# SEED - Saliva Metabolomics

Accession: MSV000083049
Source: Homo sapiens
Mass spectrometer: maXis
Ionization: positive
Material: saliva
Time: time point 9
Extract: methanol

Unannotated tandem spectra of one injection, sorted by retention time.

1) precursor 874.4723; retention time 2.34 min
x <- c(155.0807, 252.1331, 283.1751, 349.1853, 380.2277, 477.2796, 478.2824, 623.3472, 624.3503, 631.3522, 632.3551, 720.3993, 721.4019, 874.4724)
ab <- c(10, 8, 3, 6, 10, 15, 4, 8, 3, 12, 4, 14, 6, 100)

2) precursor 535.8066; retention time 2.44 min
x <- c(70.0655, 127.0863, 129.1019, 147.0756, 155.0809, 162.1127, 176.1097, 195.1119, 227.1018, 244.1283, 245.1281, 254.1596, 380.2274, 535.8056)
ab <- c(13, 14, 12, 38, 19, 11, 12, 11, 11, 100, 12, 12, 11, 24)

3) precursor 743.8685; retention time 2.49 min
x <- c(70.0652, 126.0545, 129.1017, 147.0757, 155.0810, 186.1228, 226.1180, 227.1017, 244.1280, 245.1311, 283.1386, 354.1753, 622.3080, 743.8685)
ab <- c(4, 4, 13, 21, 6, 11, 8, 5, 100, 12, 5, 5, 4, 24)

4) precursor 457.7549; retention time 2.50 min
x <- c(70.0651, 98.0597, 126.0542, 129.1014, 147.0754, 167.1167, 186.1227, 195.1116, 244.1277, 283.1747, 312.1771, 360.7031, 380.2269, 381.2300)
ab <- c(42, 54, 70, 44, 28, 29, 34, 39, 100, 66, 36, 25, 71, 17)

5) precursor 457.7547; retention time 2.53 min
x <- c(70.0651, 98.0594, 126.0541, 129.1013, 147.0753, 167.1167, 186.1225, 195.1114, 244.1274, 283.1746, 312.1768, 360.7027, 380.2263, 381.2288)
ab <- c(44, 56, 71, 49, 29, 30, 37, 41, 100, 71, 33, 23, 74, 17)

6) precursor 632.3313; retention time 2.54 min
x <- c(70.0653, 98.0593, 126.0536, 127.0856, 129.1013, 155.0804, 186.1219, 195.1107, 226.1177, 244.1278, 252.1323, 283.1741, 380.2252, 390.2432)
ab <- c(21, 12, 25, 95, 30, 100, 16, 15, 10, 13, 24, 29, 36, 21)

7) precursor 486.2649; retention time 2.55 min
x <- c(70.0650, 98.0594, 126.0540, 127.0856, 129.1012, 155.0802, 186.1223, 195.1113, 244.1274, 252.1325, 283.1744, 380.2264, 381.2294, 477.2780)
ab <- c(26, 17, 29, 94, 27, 100, 21, 22, 52, 18, 51, 61, 14, 16)

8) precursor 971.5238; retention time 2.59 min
x <- c(155.0807, 252.1325, 349.1852, 380.2265, 446.2369, 477.2788, 574.3304, 575.3330, 623.3465, 720.3982, 728.4035, 817.4503, 818.4531, 971.5232)
ab <- c(5, 6, 6, 5, 3, 4, 8, 2, 6, 5, 6, 13, 6, 100)

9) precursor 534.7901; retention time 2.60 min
x <- c(70.0649, 98.0594, 126.0539, 127.0854, 129.1011, 155.0800, 167.1165, 195.1110, 244.1271, 252.1320, 283.1741, 380.2259, 477.2773, 526.2935)
ab <- c(17, 12, 28, 75, 15, 100, 12, 25, 37, 24, 31, 50, 19, 15)

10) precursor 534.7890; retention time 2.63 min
x <- c(70.0648, 98.0592, 126.0536, 127.0853, 129.1009, 155.0798, 167.1160, 195.1108, 244.1267, 252.1314, 283.1735, 380.2252, 477.2762, 526.2923)
ab <- c(19, 13, 28, 75, 16, 100, 13, 25, 40, 24, 33, 51, 19, 16)

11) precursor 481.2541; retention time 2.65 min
x <- c(70.0650, 127.0856, 129.1013, 147.0753, 155.0802, 157.0958, 167.0801, 185.0907, 186.1222, 244.1271, 252.1324, 283.1741, 380.2261, 381.2289)
ab <- c(33, 100, 36, 17, 83, 21, 17, 16, 27, 64, 19, 65, 82, 18)

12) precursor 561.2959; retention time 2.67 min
x <- c(126.0541, 127.0857, 155.0803, 156.0835, 167.1166, 195.1114, 213.1217, 252.1323, 310.1738, 311.1766, 349.1841, 407.2254, 408.2285, 561.2977)
ab <- c(16, 40, 100, 9, 9, 26, 60, 51, 72, 13, 40, 92, 24, 14)

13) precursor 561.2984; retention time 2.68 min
x <- c(126.0538, 127.0856, 155.0804, 156.0833, 167.1166, 195.1112, 213.1217, 252.1325, 310.1740, 311.1771, 349.1844, 407.2254, 408.2288, 561.2979)
ab <- c(17, 42, 100, 9, 10, 26, 60, 49, 67, 13, 40, 90, 23, 12)

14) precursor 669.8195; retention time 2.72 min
x <- c(110.0704, 126.0538, 127.0856, 129.1011, 155.0803, 235.1170, 244.1271, 245.1113, 283.1741, 309.1168, 327.1270, 384.1477, 527.2776, 669.8177)
ab <- c(34, 74, 36, 36, 55, 30, 100, 71, 46, 48, 38, 55, 33, 57)

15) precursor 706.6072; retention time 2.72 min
x <- c(70.0650, 126.0539, 127.0855, 129.1009, 136.0746, 155.0800, 195.1111, 226.1166, 244.1273, 252.1319, 266.1101, 283.1376, 283.1744, 380.2248)
ab <- c(23, 27, 80, 26, 12, 100, 17, 34, 15, 21, 16, 17, 14, 20)

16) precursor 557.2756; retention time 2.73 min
x <- c(70.0642, 127.0843, 129.0991, 155.0783, 183.0727, 195.1087, 226.1137, 244.1241, 266.1079, 267.1113, 335.1636, 407.2194, 411.2256, 508.2762)
ab <- c(38, 21, 26, 35, 19, 18, 36, 60, 100, 18, 20, 21, 25, 35)

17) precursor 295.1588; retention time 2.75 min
x <- c(91.0524, 118.0629, 119.0467, 136.0728, 137.0761)
ab <- c(17, 2, 16, 100, 6)

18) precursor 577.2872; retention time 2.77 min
x <- c(70.0631, 126.0504, 127.0820, 155.0759, 195.1058, 213.1159, 252.1252, 349.1743, 354.6799, 403.2047, 403.7054, 451.7291, 500.2529, 500.7550)
ab <- c(13, 14, 69, 100, 12, 10, 25, 12, 11, 27, 13, 16, 29, 16)

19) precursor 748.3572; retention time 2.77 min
x <- c(70.0629, 126.0507, 127.0820, 155.0759, 195.1060, 226.1106, 244.1202, 252.1253, 283.1303, 341.1696, 380.2147, 696.3422, 696.6755, 748.3570)
ab <- c(21, 23, 76, 100, 19, 29, 49, 28, 19, 41, 20, 20, 20, 22)

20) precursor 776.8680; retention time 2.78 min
x <- c(126.0503, 127.0822, 129.0972, 155.0760, 226.1104, 229.0851, 244.1201, 246.1111, 283.1303, 380.2148, 598.8015, 623.3279, 720.3770, 776.8678)
ab <- c(38, 66, 37, 100, 55, 35, 98, 44, 38, 54, 44, 46, 43, 78)

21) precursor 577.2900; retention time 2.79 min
x <- c(70.0634, 126.0510, 127.0826, 155.0766, 195.1066, 213.1166, 226.1114, 252.1263, 354.6817, 403.2061, 403.7079, 451.7311, 500.2559, 500.7573)
ab <- c(18, 17, 68, 100, 14, 11, 11, 25, 11, 24, 10, 14, 25, 12)

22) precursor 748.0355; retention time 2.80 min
x <- c(70.0633, 126.0507, 127.0827, 129.0980, 155.0766, 195.1068, 226.1116, 244.1217, 252.1265, 283.1311, 341.1712, 349.1758, 380.2155, 696.6794)
ab <- c(20, 24, 73, 19, 100, 19, 19, 27, 27, 14, 29, 13, 16, 14)

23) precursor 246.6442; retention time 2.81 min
x <- c(70.0640, 86.0948, 95.0586, 112.0845, 115.0841, 116.0681, 120.0781, 140.0786, 158.0889, 173.0879, 175.1147, 197.0986, 215.1089, 232.1349)
ab <- c(29, 63, 23, 36, 40, 19, 73, 37, 33, 24, 23, 45, 16, 100)

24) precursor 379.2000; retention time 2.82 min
x <- c(70.0645, 110.0695, 112.0837, 115.0838, 120.0781, 140.0792, 158.0895, 166.0822, 197.0983, 215.1091, 232.1352, 233.1390, 305.1532, 379.1997)
ab <- c(8, 10, 10, 16, 21, 21, 8, 9, 44, 10, 100, 8, 17, 37)

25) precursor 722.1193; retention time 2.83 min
x <- c(70.0642, 126.0520, 127.0838, 129.0993, 155.0780, 195.1084, 226.1138, 244.1238, 252.1287, 283.1344, 283.1701, 380.2198, 477.2688, 639.3058)
ab <- c(26, 28, 70, 32, 100, 25, 31, 73, 28, 21, 26, 49, 24, 17)

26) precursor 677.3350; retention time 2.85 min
x <- c(70.0643, 126.0527, 127.0844, 129.1002, 155.0785, 195.1094, 226.1146, 244.1250, 252.1299, 283.1353, 283.1714, 380.2220, 457.7499, 623.3388)
ab <- c(34, 33, 69, 25, 100, 36, 50, 61, 33, 33, 43, 62, 28, 62)

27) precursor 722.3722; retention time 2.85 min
x <- c(70.0645, 126.0525, 127.0843, 129.0998, 155.0785, 157.0947, 195.1096, 226.1150, 244.1244, 252.1303, 283.1351, 283.1716, 380.2211, 477.2694)
ab <- c(37, 35, 79, 40, 100, 21, 33, 52, 71, 35, 47, 34, 59, 27)

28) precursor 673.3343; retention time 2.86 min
x <- c(70.0641, 126.0527, 127.0841, 129.0996, 155.0787, 195.1095, 226.1145, 244.1246, 245.1093, 252.1296, 283.1350, 283.1718, 380.2224, 623.3388)
ab <- c(41, 34, 63, 38, 100, 29, 71, 69, 28, 34, 27, 41, 46, 40)

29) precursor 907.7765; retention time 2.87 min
x <- c(155.0773, 157.0925, 185.0868, 226.1121, 244.1224, 283.1327, 283.1691, 380.2184, 457.7460, 598.8067, 623.3343, 720.3828, 817.4326, 907.7759)
ab <- c(16, 31, 19, 18, 75, 16, 18, 36, 19, 20, 18, 20, 17, 100)

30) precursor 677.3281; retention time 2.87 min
x <- c(70.0635, 126.0515, 127.0830, 129.0986, 155.0772, 157.0928, 195.1073, 226.1125, 244.1225, 252.1274, 283.1321, 283.1684, 380.2180, 623.3331)
ab <- c(48, 42, 70, 38, 100, 45, 37, 64, 54, 34, 43, 53, 78, 55)

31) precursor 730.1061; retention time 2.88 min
x <- c(70.0636, 126.0516, 127.0830, 129.0984, 147.0721, 155.0772, 195.1073, 226.1124, 244.1222, 252.1270, 283.1322, 283.1685, 331.1517, 380.2182)
ab <- c(24, 25, 53, 18, 22, 83, 22, 28, 100, 25, 19, 18, 15, 28)

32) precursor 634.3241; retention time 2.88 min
x <- c(70.0637, 126.0516, 127.0831, 129.0990, 141.0982, 155.0770, 157.0928, 169.0922, 195.1070, 226.1125, 244.1224, 283.1323, 283.1684, 380.2148)
ab <- c(72, 43, 47, 75, 50, 64, 59, 33, 38, 100, 35, 60, 50, 51)

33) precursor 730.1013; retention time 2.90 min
x <- c(70.0630, 126.0503, 127.0821, 129.0976, 147.0711, 155.0761, 157.0917, 195.1060, 226.1107, 244.1208, 252.1262, 283.1305, 283.1664, 380.2138)
ab <- c(37, 32, 61, 28, 24, 94, 24, 27, 44, 100, 28, 27, 22, 41)

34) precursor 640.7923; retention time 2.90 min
x <- c(70.0630, 126.0506, 127.0820, 129.0975, 155.0758, 157.0920, 198.1170, 203.0957, 226.1108, 244.1217, 266.1046, 283.1304, 283.1652, 380.2119)
ab <- c(53, 22, 35, 35, 42, 29, 23, 100, 61, 24, 32, 51, 25, 36)

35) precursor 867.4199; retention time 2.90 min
x <- c(70.0633, 126.0504, 127.0820, 129.0975, 155.0759, 195.1059, 198.1166, 226.1110, 244.1212, 283.1305, 283.1667, 380.2156, 477.2649, 867.4200)
ab <- c(28, 29, 42, 34, 60, 24, 25, 100, 73, 64, 28, 63, 27, 30)

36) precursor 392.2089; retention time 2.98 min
x <- c(70.0642, 86.0951, 102.0520, 116.0684, 120.0781, 130.0625, 136.0730, 159.0885, 160.0909, 186.0870, 204.0989, 231.1078, 249.1185, 249.1546)
ab <- c(6, 17, 7, 57, 48, 8, 100, 11, 6, 14, 9, 20, 33, 15)

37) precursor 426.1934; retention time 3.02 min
x <- c(70.0661, 129.1028, 165.1021, 207.1267, 223.1010, 224.0872, 266.1089, 329.1406, 423.2222, 424.2255, 426.1924)
ab <- c(2, 3, 9, 3, 4, 10, 3, 4, 100, 34, 12)

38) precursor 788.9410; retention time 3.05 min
x <- c(70.0682, 115.0910, 127.0918, 155.0873, 198.1308, 226.1273, 244.1392, 252.1436, 297.1671, 337.1639, 354.1914, 451.2827, 610.3553, 610.6883)
ab <- c(23, 21, 32, 54, 20, 100, 42, 28, 33, 17, 32, 36, 25, 23)

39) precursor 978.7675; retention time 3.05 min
x <- c(157.1035, 226.1273, 244.1388, 297.1670, 337.1642, 354.1910, 380.2436, 451.2473, 451.2803, 694.3787, 709.4085, 915.0262, 915.5293, 916.0302)
ab <- c(29, 100, 100, 39, 22, 62, 25, 37, 28, 24, 30, 54, 57, 31)

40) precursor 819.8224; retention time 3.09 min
x <- c(70.0662, 86.0981, 185.0945, 203.1053, 204.1085, 226.1213, 244.0955, 290.1383, 311.1751, 339.1708, 408.1936, 453.2156, 582.2582, 697.2867)
ab <- c(6, 5, 8, 100, 10, 6, 6, 19, 6, 7, 5, 7, 10, 7)

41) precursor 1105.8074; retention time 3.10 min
x <- c(155.0836, 213.1264, 226.1214, 354.1826, 843.1099, 843.4479, 922.4115, 939.5009, 940.0051, 1072.5562, 1072.8929, 1087.5782, 1088.0754, 1088.5797)
ab <- c(38, 32, 81, 78, 33, 37, 37, 45, 53, 46, 37, 93, 100, 59)

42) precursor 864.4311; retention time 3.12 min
x <- c(147.0783, 258.1125, 266.1168, 275.1386, 335.1749, 363.1707, 389.1821, 448.2601, 476.2556, 477.2584, 533.2775, 696.3743, 718.3588, 864.4306)
ab <- c(24, 24, 86, 26, 58, 84, 57, 76, 100, 29, 63, 65, 25, 31)

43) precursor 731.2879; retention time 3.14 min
x <- c(175.1211, 199.0735, 299.1026, 304.1657, 428.1468, 433.2097, 548.2372, 549.2401, 556.2061, 661.3228, 662.3250, 682.2982, 682.7995, 731.2869)
ab <- c(41, 25, 24, 51, 36, 53, 100, 25, 30, 65, 22, 41, 35, 21)

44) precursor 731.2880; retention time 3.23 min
x <- c(175.1210, 199.0727, 304.1652, 314.1030, 428.1481, 433.2108, 548.2372, 549.2411, 556.2047, 661.3231, 662.3245, 682.2988, 682.8016, 731.2870)
ab <- c(47, 25, 61, 24, 45, 48, 100, 27, 27, 85, 30, 58, 40, 26)

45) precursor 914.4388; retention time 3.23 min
x <- c(86.0981, 155.0835, 226.1220, 228.1380, 244.0973, 245.1167, 381.1842, 426.2012, 555.2498, 670.2772, 749.0766, 889.9395, 890.1924, 914.4388)
ab <- c(30, 37, 37, 31, 47, 49, 37, 52, 58, 36, 35, 39, 41, 100)

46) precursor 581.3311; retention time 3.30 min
x <- c(70.0664, 195.1157, 197.1060, 213.1411, 214.1327, 247.1689, 261.1666, 279.1371, 280.1404, 299.2234, 309.6938, 310.1940, 327.2180, 358.2208)
ab <- c(14, 10, 11, 9, 15, 11, 36, 100, 19, 7, 35, 16, 31, 13)

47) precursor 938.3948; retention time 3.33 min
x <- c(86.0980, 175.1205, 185.1672, 213.1620, 304.1652, 433.2091, 548.2370, 549.2389, 661.3221, 808.3914, 832.3156, 889.4062, 889.9052, 938.3950)
ab <- c(24, 17, 100, 48, 23, 27, 63, 15, 27, 27, 14, 17, 16, 74)

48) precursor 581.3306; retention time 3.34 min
x <- c(70.0665, 155.0836, 195.1168, 197.1057, 213.1407, 214.1328, 247.1696, 261.1660, 279.1373, 280.1392, 309.6938, 310.1931, 327.2182, 358.2206)
ab <- c(17, 8, 8, 10, 10, 17, 12, 36, 100, 18, 39, 16, 29, 15)

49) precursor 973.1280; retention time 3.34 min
x <- c(226.1216, 228.1383, 341.1853, 420.2324, 426.2024, 555.2449, 556.3085, 556.8105, 754.4295, 797.9461, 940.4708, 940.8065, 971.4876, 973.1280)
ab <- c(43, 23, 46, 44, 34, 25, 41, 34, 35, 28, 37, 37, 45, 100)

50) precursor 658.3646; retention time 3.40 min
x <- c(70.0662, 169.0979, 279.1356, 280.1389, 324.2037, 330.1888, 338.2033, 338.7039, 368.2078, 386.7296, 387.2303, 394.2111, 435.2566, 544.2784)
ab <- c(12, 15, 100, 18, 14, 14, 33, 16, 14, 43, 22, 14, 23, 14)

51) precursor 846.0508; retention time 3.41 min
x <- c(86.0971, 244.0935, 365.6979, 381.1790, 426.2012, 458.2375, 555.2432, 563.8167, 607.3335, 643.3552, 670.2723, 730.3864, 813.3923, 843.4728)
ab <- c(33, 37, 34, 40, 59, 100, 66, 45, 37, 33, 42, 67, 33, 35)

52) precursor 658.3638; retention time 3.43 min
x <- c(70.0653, 169.0984, 195.1137, 226.1195, 279.1355, 280.1382, 330.1893, 338.2020, 338.7042, 368.2096, 386.7299, 387.2313, 435.2563, 544.2814)
ab <- c(13, 15, 12, 12, 100, 17, 12, 29, 15, 18, 38, 25, 20, 18)

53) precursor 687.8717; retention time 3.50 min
x <- c(70.0661, 155.0829, 229.1557, 252.1365, 268.1427, 383.2337, 434.2372, 480.2852, 481.2877, 496.7601, 618.3140, 631.3303, 631.8310, 687.8715)
ab <- c(4, 4, 12, 3, 6, 6, 4, 19, 5, 6, 5, 5, 6, 100)

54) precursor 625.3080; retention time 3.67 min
x <- c(136.0767, 279.1371, 310.2164, 393.9735, 413.9806, 455.9900, 475.9936, 477.9925, 540.0091, 541.0131, 558.0222, 622.0321, 623.0360)
ab <- c(4, 5, 2, 4, 2, 2, 3, 5, 13, 3, 5, 100, 26)

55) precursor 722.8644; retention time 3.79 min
x <- c(136.0767, 199.1098, 213.1257, 227.1042, 229.1563, 230.1600, 244.1311, 310.1798, 339.2060, 355.1627, 389.1838, 407.2324, 446.2075, 583.3141)
ab <- c(30, 7, 10, 16, 100, 12, 7, 12, 10, 30, 8, 19, 8, 10)

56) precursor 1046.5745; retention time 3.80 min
x <- c(438.2380, 439.2408, 512.2912, 535.2920, 536.2949, 609.3438, 632.3450, 633.3486, 729.3984, 730.4012, 731.4043, 876.4693, 877.4707, 1046.5753)
ab <- c(20, 5, 10, 50, 15, 10, 38, 13, 100, 40, 9, 12, 6, 81)

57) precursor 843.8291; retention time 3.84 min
x <- c(70.0661, 229.1564, 230.1596, 245.0798, 328.2253, 340.1528, 455.1808, 541.2313, 699.2490)
ab <- c(3, 100, 12, 2, 2, 2, 5, 2, 3)

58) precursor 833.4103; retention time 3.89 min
x <- c(136.0776, 193.0997, 227.1055, 229.1570, 230.1606, 244.1317, 339.2065, 355.1649, 356.1680, 389.1863, 446.2080, 583.3147, 584.3159, 779.4361)
ab <- c(8, 6, 13, 100, 14, 9, 7, 34, 6, 7, 6, 20, 7, 5)

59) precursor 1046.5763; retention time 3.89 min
x <- c(415.2376, 438.2384, 512.2917, 535.2937, 536.2958, 609.3441, 632.3467, 633.3522, 729.4002, 730.4028, 731.4059, 876.4720, 877.4702, 1046.5753)
ab <- c(7, 20, 10, 51, 16, 12, 41, 15, 100, 42, 9, 13, 8, 75)

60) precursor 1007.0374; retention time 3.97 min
x <- c(136.0774, 226.1215, 244.1295, 263.1402, 268.1419, 323.1745, 585.3074, 586.3094, 714.3915, 875.4678, 875.9590, 878.4380, 933.0015, 1007.0361)
ab <- c(1, 2, 1, 5, 1, 3, 8, 2, 1, 1, 1, 1, 1, 100)

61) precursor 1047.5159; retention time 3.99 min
x <- c(147.0776, 226.1202, 227.1049, 244.1308, 245.1337, 279.1360, 355.1638, 389.1846, 390.1868, 504.2482, 614.2959, 632.3091, 728.3660, 857.4188)
ab <- c(11, 19, 6, 100, 12, 22, 14, 21, 5, 11, 9, 8, 5, 6)

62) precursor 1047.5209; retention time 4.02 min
x <- c(147.0780, 226.1201, 227.1045, 244.1307, 245.1334, 261.1257, 279.1363, 355.1640, 389.1852, 390.1866, 614.2958, 632.3076, 680.3281, 857.4214)
ab <- c(13, 12, 7, 100, 13, 5, 5, 11, 20, 6, 8, 5, 6, 5)

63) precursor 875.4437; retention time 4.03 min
x <- c(70.0661, 136.0766, 195.1147, 226.1204, 233.1288, 279.1354, 280.1387, 341.1843, 355.1647, 430.2467, 458.2421, 662.3676, 843.4664, 843.9648)
ab <- c(9, 7, 7, 20, 6, 100, 17, 11, 12, 10, 15, 6, 7, 6)

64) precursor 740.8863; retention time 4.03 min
x <- c(110.0718, 136.0765, 155.0825, 173.0929, 225.1002, 235.1217, 268.1684, 372.1677, 470.2960, 501.2098, 614.2983, 640.3226, 696.3737, 740.8880)
ab <- c(21, 54, 37, 26, 100, 25, 39, 29, 22, 20, 25, 20, 20, 42)

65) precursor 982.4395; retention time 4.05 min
x <- c(86.0970, 183.1507, 211.1448, 213.1608, 219.1349, 244.0938, 310.2136, 423.2987, 454.1938, 528.3420, 529.3468, 583.2420, 698.2635, 797.3340)
ab <- c(29, 38, 70, 22, 64, 19, 77, 20, 24, 100, 19, 29, 55, 26)

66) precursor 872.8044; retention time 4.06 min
x <- c(195.1138, 279.1357, 280.1380, 331.1794, 430.2505, 458.2432, 544.2811, 557.3049, 594.3259, 594.6570, 662.3704, 662.8671, 843.4700, 843.9696)
ab <- c(7, 100, 17, 7, 11, 10, 8, 5, 6, 6, 11, 6, 7, 8)

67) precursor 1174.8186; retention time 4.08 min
x <- c(211.1458, 304.1646, 310.2150, 433.2068, 548.2343, 583.2378, 661.3199, 698.2670, 808.3878, 832.3157, 888.8570, 889.3582, 1043.4613, 1043.9631)
ab <- c(45, 36, 56, 43, 100, 32, 41, 31, 40, 33, 37, 28, 53, 60)

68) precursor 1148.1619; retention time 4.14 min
x <- c(183.1505, 211.1463, 226.1212, 304.1634, 310.2161, 341.1847, 433.2079, 455.1818, 548.2357, 661.3201, 698.2673, 699.2566, 1003.4783, 1003.9789)
ab <- c(39, 44, 61, 40, 52, 84, 46, 45, 100, 39, 36, 55, 42, 46)

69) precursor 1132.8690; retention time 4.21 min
x <- c(136.0761, 211.1455, 226.1203, 292.1275, 310.1421, 355.1643, 374.2092, 389.1833, 390.1871, 517.2408, 614.2935, 728.3625, 826.3770, 827.3737)
ab <- c(77, 39, 89, 53, 46, 100, 45, 82, 35, 33, 57, 42, 79, 33)

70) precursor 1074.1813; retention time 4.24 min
x <- c(136.0763, 166.0867, 226.1203, 267.1352, 355.1655, 389.1827, 535.2882, 609.2708, 614.2963, 728.3635, 729.3962, 730.3969, 805.3888, 806.3953)
ab <- c(97, 28, 100, 86, 49, 93, 34, 56, 53, 27, 63, 29, 92, 55)

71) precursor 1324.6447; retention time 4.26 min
x <- c(226.1208, 267.1356, 355.1629, 389.1858, 565.3017, 680.3326, 728.3662, 778.3930, 778.8939, 1074.4968, 1075.4960, 1142.0713, 1142.5718, 1143.0731)
ab <- c(36, 55, 100, 62, 34, 33, 49, 62, 53, 60, 35, 42, 45, 34)

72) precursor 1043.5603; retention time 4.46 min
x <- c(195.1128, 226.1219, 420.2274, 438.2387, 464.2419, 464.7459, 535.2908, 536.2972, 632.3486, 633.3472, 729.3976, 730.4078, 830.4258, 831.4225)
ab <- c(29, 30, 29, 79, 74, 48, 77, 32, 42, 28, 98, 44, 100, 31)

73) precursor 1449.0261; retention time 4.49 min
x <- c(438.2383, 535.2914, 536.2943, 614.3332, 632.3446, 633.3480, 729.3978, 730.4008, 731.4026, 876.4666, 877.4694, 1259.0089, 1259.3447, 1259.6770)
ab <- c(24, 41, 12, 15, 28, 10, 100, 40, 10, 10, 6, 7, 7, 6)

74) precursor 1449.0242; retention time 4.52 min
x <- c(420.2266, 438.2376, 535.2908, 536.2943, 614.3327, 615.3358, 632.3448, 633.3474, 729.3979, 730.4008, 731.4039, 876.4651, 1259.0107, 1259.3456)
ab <- c(6, 23, 38, 10, 15, 6, 27, 9, 100, 40, 9, 11, 7, 6)

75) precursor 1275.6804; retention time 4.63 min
x <- c(438.2380, 535.2910, 632.3434, 696.3750, 697.3787, 729.3975, 730.3995, 1018.5393, 1024.5328, 1121.2611, 1121.5961, 1121.9297, 1122.2644, 1122.5997)
ab <- c(40, 51, 35, 69, 32, 100, 40, 25, 28, 29, 63, 67, 53, 32)

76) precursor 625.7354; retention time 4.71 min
x <- c(129.1016, 133.0868, 173.1273, 393.9743, 413.9817, 455.9882, 475.9977, 477.9929, 540.0065, 541.0128, 558.0242, 622.0314, 623.0362, 624.0380)
ab <- c(7, 5, 4, 5, 4, 4, 4, 5, 16, 9, 6, 74, 100, 14)

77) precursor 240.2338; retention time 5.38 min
x <- c(71.0859, 81.0719, 95.0868, 109.1021, 115.0578, 168.0582, 183.1735, 240.2348)
ab <- c(5, 7, 11, 12, 5, 20, 17, 100)

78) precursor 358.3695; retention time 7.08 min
x <- c(106.0858, 163.0742, 184.0710, 340.3574, 358.3698)
ab <- c(5, 5, 11, 19, 100)

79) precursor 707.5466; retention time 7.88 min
x <- c(125.0014, 184.0744, 185.0778, 339.2914, 340.2943, 341.2973, 365.2652, 563.5335, 564.5380, 565.5234)
ab <- c(2, 100, 6, 12, 18, 12, 4, 2, 3, 6)

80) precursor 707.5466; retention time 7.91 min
x <- c(125.0001, 184.0742, 185.0770, 339.2909, 340.2945, 341.2973, 364.2636, 365.2667, 366.2684, 563.5338, 564.5369, 565.5257)
ab <- c(2, 100, 7, 14, 22, 15, 2, 4, 2, 3, 3, 5)

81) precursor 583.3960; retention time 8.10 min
x <- c(389.2538, 447.3009, 448.3085, 583.3930)
ab <- c(5, 4, 4, 100)

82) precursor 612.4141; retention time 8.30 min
x <- c(117.0919, 157.1227, 175.1362, 184.0750, 331.2101, 389.2482, 447.2966, 505.3374, 563.3787, 609.3908, 609.4854, 612.4147)
ab <- c(6, 3, 6, 10, 3, 6, 9, 7, 5, 3, 3, 100)

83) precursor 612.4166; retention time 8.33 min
x <- c(104.1093, 137.0598, 184.0708, 389.2495, 505.3428, 609.4593, 609.4899, 612.4147)
ab <- c(6, 6, 6, 5, 5, 5, 5, 100)

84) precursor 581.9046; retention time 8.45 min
x <- c(133.0848, 177.1134, 377.2094, 578.5283)
ab <- c(45, 100, 49, 81)

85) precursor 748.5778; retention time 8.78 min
x <- c(95.0866, 97.1017, 109.1020, 184.0741, 185.0776, 265.2544, 267.2697, 308.2969, 339.2911, 341.3067, 577.5201, 605.5527, 606.5558, 607.5586)
ab <- c(3, 2, 2, 37, 4, 7, 4, 5, 4, 2, 4, 100, 43, 9)

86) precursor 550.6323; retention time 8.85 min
x <- c(133.0870, 548.4062, 550.6299)
ab <- c(2, 2, 100)

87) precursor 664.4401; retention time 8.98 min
x <- c(89.0611, 109.1043, 111.1156, 133.0873, 144.0784, 166.0900, 211.2081, 311.2996, 333.1849, 523.4739, 524.4781, 525.4966, 543.3838, 664.4377)
ab <- c(6, 3, 3, 13, 6, 3, 4, 7, 4, 40, 15, 4, 3, 100)

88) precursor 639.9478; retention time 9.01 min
x <- c(279.0036, 283.2651, 311.2950)
ab <- c(100, 98, 70)

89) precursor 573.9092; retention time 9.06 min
x <- c(89.0597, 133.0845, 144.0795, 177.1133, 265.2537, 377.2133, 419.2227, 478.3288, 479.3344)
ab <- c(51, 100, 39, 78, 32, 35, 31, 46, 34)

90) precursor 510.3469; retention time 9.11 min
x <- c(89.0581, 177.1148, 256.2636, 283.2657, 377.2182, 481.2593, 510.3480)
ab <- c(6, 3, 8, 4, 4, 5, 100)

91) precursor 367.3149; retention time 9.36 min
x <- c(67.0546, 86.0985, 95.0847, 98.9836, 104.1061, 125.0008, 184.0739, 185.0769, 236.2434, 264.2691, 265.2717)
ab <- c(4, 3, 4, 4, 4, 10, 100, 8, 5, 39, 4)
